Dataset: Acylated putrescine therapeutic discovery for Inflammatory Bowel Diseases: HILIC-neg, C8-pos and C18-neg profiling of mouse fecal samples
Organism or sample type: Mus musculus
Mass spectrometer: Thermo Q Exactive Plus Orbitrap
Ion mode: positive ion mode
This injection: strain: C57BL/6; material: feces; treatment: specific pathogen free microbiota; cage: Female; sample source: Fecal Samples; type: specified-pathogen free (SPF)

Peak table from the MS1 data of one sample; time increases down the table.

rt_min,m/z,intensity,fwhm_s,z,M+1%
6.60,384.370,1.0e6,5,-,-
6.60,323.294,7.2e5,5,1,20
6.60,587.419,6.5e5,5,1,20
6.60,798.495,5.4e5,5,1,58
6.60,586.103,4.6e5,7,-,-
6.61,340.321,5.5e5,5,1,28
6.61,639.460,5.3e5,6,-,-
6.61,722.854,3.6e5,7,-,-
6.61,624.784,5.7e5,6,-,-
6.61,707.844,4.5e5,6,-,-
6.61,571.426,4.1e5,7,-,-
6.62,610.109,5.1e5,7,-,-
6.62,693.838,3.5e5,6,-,-
6.63,556.418,3.6e5,8,-,-
6.63,625.119,3.4e5,8,-,-
6.63,847.622,3.4e5,8,2,97
6.63,722.519,3.4e5,7,-,-
6.63,410.318,1.5e6,8,-,-
6.63,433.308,8.2e5,5,-,-
6.63,409.311,6.2e5,6,-,-
6.63,593.460,5.4e5,4,-,-
6.63,708.179,5.0e5,7,3,68
6.63,571.093,4.8e5,8,1,25
6.63,471.381,4.1e5,4,1,31
6.64,449.281,5.7e5,4,1,34
6.64,609.775,5.6e5,8,-,-
6.64,432.300,3.8e5,6,-,-
6.65,592.457,1.4e6,4,-,-
6.65,693.168,4.9e5,8,3,113
6.65,595.100,5.4e5,7,1,31
6.65,825.609,4.1e5,9,2,87
6.66,450.357,1.0e6,10,-,-
6.66,477.369,4.1e5,11,-,-
6.66,556.752,4.0e5,8,-,-
6.67,678.827,7.2e5,7,-,-
6.67,595.434,5.8e5,9,-,-
6.67,803.596,4.4e5,8,-,-
6.67,679.162,3.9e5,6,-,-
6.67,541.742,3.7e5,9,-,-
6.68,585.430,1.1e6,4,1,44
6.68,385.346,7.8e5,4,1,34
6.68,678.493,5.8e5,6,-,-
6.68,580.759,5.0e5,8,3,62
6.68,638.421,4.6e5,4,1,37
6.68,402.373,3.7e5,4,1,31
6.68,584.421,3.6e5,5,-,-
6.69,804.098,4.6e5,7,2,56
6.69,542.077,3.3e5,8,3,52
6.71,781.583,1.3e6,10,2,92
6.71,381.333,6.0e5,4,1,25
6.71,419.348,3.6e5,4,1,26
6.71,527.067,7.4e5,9,3,80
6.71,663.817,6.1e5,7,3,114
6.71,449.154,5.3e5,55,-,-
6.71,566.083,4.5e5,6,-,-
6.72,350.342,9.7e5,4,1,26
6.72,649.142,7.3e5,8,3,103
6.73,565.749,3.7e5,6,1,21
6.73,634.467,7.4e5,8,3,116
6.74,673.148,3.6e5,7,3,111
6.74,415.297,3.3e5,4,1,39
6.75,311.294,1.3e6,4,1,19
6.75,580.434,9.0e5,5,1,36
6.75,328.321,5.2e5,5,-,-
6.75,333.276,3.2e5,4,1,23
6.76,619.791,6.8e5,9,3,107
6.76,599.446,3.5e5,4,-,-
6.76,591.417,8.7e5,17,1,45
6.76,598.433,3.8e5,5,-,-
6.77,644.466,3.3e5,6,-,-
6.78,727.525,5.1e5,7,-,-
6.78,620.460,4.6e5,7,-,-
6.78,741.866,3.8e5,6,3,105
6.78,605.116,7.3e5,8,-,-
6.78,582.473,7.2e5,4,1,37
6.78,658.473,3.8e5,9,3,121
6.78,899.158,3.6e5,7,1,24
6.79,296.219,8.1e5,80,-,-
6.79,590.775,6.0e5,9,-,-
6.79,605.785,4.1e5,8,-,-
6.80,876.644,3.8e5,7,2,98
6.81,590.441,6.6e5,8,1,30
6.81,712.515,5.7e5,7,3,125
6.81,624.445,5.7e5,4,1,38
6.81,854.630,4.4e5,8,-,-
6.81,591.109,4.1e5,6,-,-
6.81,898.656,3.3e5,7,1,58
6.81,605.450,6.8e5,8,-,-
6.81,576.099,6.0e5,8,3,56
6.81,614.447,5.8e5,8,-,-
6.81,727.191,4.8e5,6,1,40
6.81,643.797,5.0e5,8,3,101
6.81,936.763,4.6e5,6,1,64
6.82,812.510,1.3e6,6,1,51
6.82,615.402,1.2e6,6,1,39
6.82,629.122,5.1e5,7,3,132
6.82,727.860,3.5e5,8,-,-
6.82,567.420,1.5e6,5,-,-
6.82,608.488,5.0e5,5,-,-
6.82,549.410,3.8e5,5,-,-
6.83,855.132,5.0e5,8,-,-
6.83,661.399,3.6e5,5,1,45
6.83,653.454,1.7e6,9,1,47
6.83,697.840,7.6e5,7,3,103
6.83,614.781,5.8e5,7,-,-
6.84,575.765,5.8e5,7,1,27
6.84,667.414,3.9e5,4,-,-
6.84,439.320,3.4e5,5,-,-
6.84,463.297,3.2e5,5,1,38
6.84,423.326,1.7e6,5,-,-
6.84,424.333,1.5e6,5,-,-
6.84,585.431,1.0e6,7,1,40
6.84,683.499,8.3e5,7,1,14
6.84,447.323,6.2e5,5,1,46
6.84,442.368,5.3e5,4,1,36
6.84,600.106,4.7e5,8,-,-
6.84,456.383,3.4e5,4,-,-
6.85,433.331,1.1e6,9,1,32
6.85,698.509,4.7e5,7,-,-
6.85,635.451,5.4e5,4,-,-
6.86,657.433,1.2e6,4,1,39
6.86,599.772,4.7e5,9,-,-
6.87,683.833,6.6e5,7,-,-
6.87,707.505,3.7e5,7,-,-
6.87,683.164,7.7e5,7,1,28
6.87,669.158,5.9e5,8,-,-
6.87,561.425,4.7e5,9,-,-
6.88,811.607,7.2e5,10,-,-
6.88,832.617,5.5e5,8,2,90
6.88,454.373,3.3e5,5,-,-
6.88,546.415,1.0e6,10,3,99
6.89,561.090,5.5e5,8,-,-
6.89,561.759,3.3e5,7,-,-
6.89,668.489,8.7e5,7,3,106
6.89,413.377,7.0e5,4,-,-
6.89,547.083,5.5e5,9,-,-
6.89,692.830,3.6e5,7,3,85
6.89,453.370,1.0e6,4,-,-
6.89,379.318,4.1e5,4,1,23
6.89,775.889,3.3e5,7,3,112
6.90,810.604,1.5e6,10,2,86
6.90,653.814,9.6e5,8,3,106
6.90,597.933,3.2e5,4,-,-
6.90,575.419,3.5e5,6,-,-
6.90,692.495,3.2e5,7,1,48
6.91,575.669,3.9e5,6,-,-
6.91,399.347,3.8e5,5,1,19
6.92,761.548,4.8e5,7,3,69
6.92,463.378,3.6e5,6,-,-
6.92,639.138,9.2e5,9,3,108
6.92,439.354,5.7e5,5,-,-
6.92,586.676,3.6e5,6,2,40
6.93,440.373,5.5e5,4,1,30
6.93,761.213,3.8e5,7,-,-
6.94,624.463,8.7e5,9,-,-
6.95,833.481,5.5e5,5,1,49
6.95,564.663,4.4e5,6,-,-
6.95,677.820,3.9e5,8,3,120
6.95,927.678,3.7e5,7,2,88
6.95,564.412,3.4e5,7,-,-
6.95,624.797,9.2e5,8,3,62
6.95,746.538,5.1e5,7,-,-
6.95,663.145,4.8e5,6,-,-
6.96,732.197,6.8e5,7,1,13
6.96,747.207,4.2e5,7,-,-
6.96,905.664,3.9e5,8,-,-
6.96,609.788,9.0e5,9,3,121
6.97,746.872,6.5e5,7,-,-
6.97,663.479,4.9e5,7,3,61
6.97,906.166,4.1e5,8,2,59
6.97,542.650,4.0e5,6,-,-
6.97,649.138,3.3e5,6,-,-
6.97,516.478,6.7e5,4,1,42
6.97,634.129,5.3e5,9,-,-
6.97,648.470,4.6e5,9,1,37
6.97,553.406,3.4e5,6,-,-
6.98,610.456,5.4e5,8,-,-
6.98,553.656,4.0e5,7,-,-
6.98,400.378,1.7e6,4,1,26
6.98,731.863,6.3e5,7,1,37
6.98,405.334,5.3e5,4,1,21
6.98,419.329,4.5e5,4,-,-
6.99,595.447,8.1e5,9,3,68
6.99,732.532,5.9e5,6,-,-
6.99,634.462,4.1e5,7,-,-
6.99,542.399,3.4e5,6,2,101
6.99,648.804,5.1e5,6,-,-
6.99,883.652,4.6e5,9,1,67
6.99,682.577,4.2e5,4,1,58
7.00,633.794,5.3e5,7,-,-
7.00,717.187,7.1e5,8,3,116
7.00,531.643,3.6e5,6,2,47
7.01,717.856,5.1e5,9,-,-
7.01,596.489,1.9e6,4,1,37
7.01,393.334,1.1e6,3,1,26
7.01,595.112,9.8e5,9,-,-
7.01,884.153,4.8e5,10,1,27
7.01,814.527,3.7e5,5,1,49
7.01,617.418,3.7e5,5,1,37
7.01,623.450,3.4e5,5,-,-
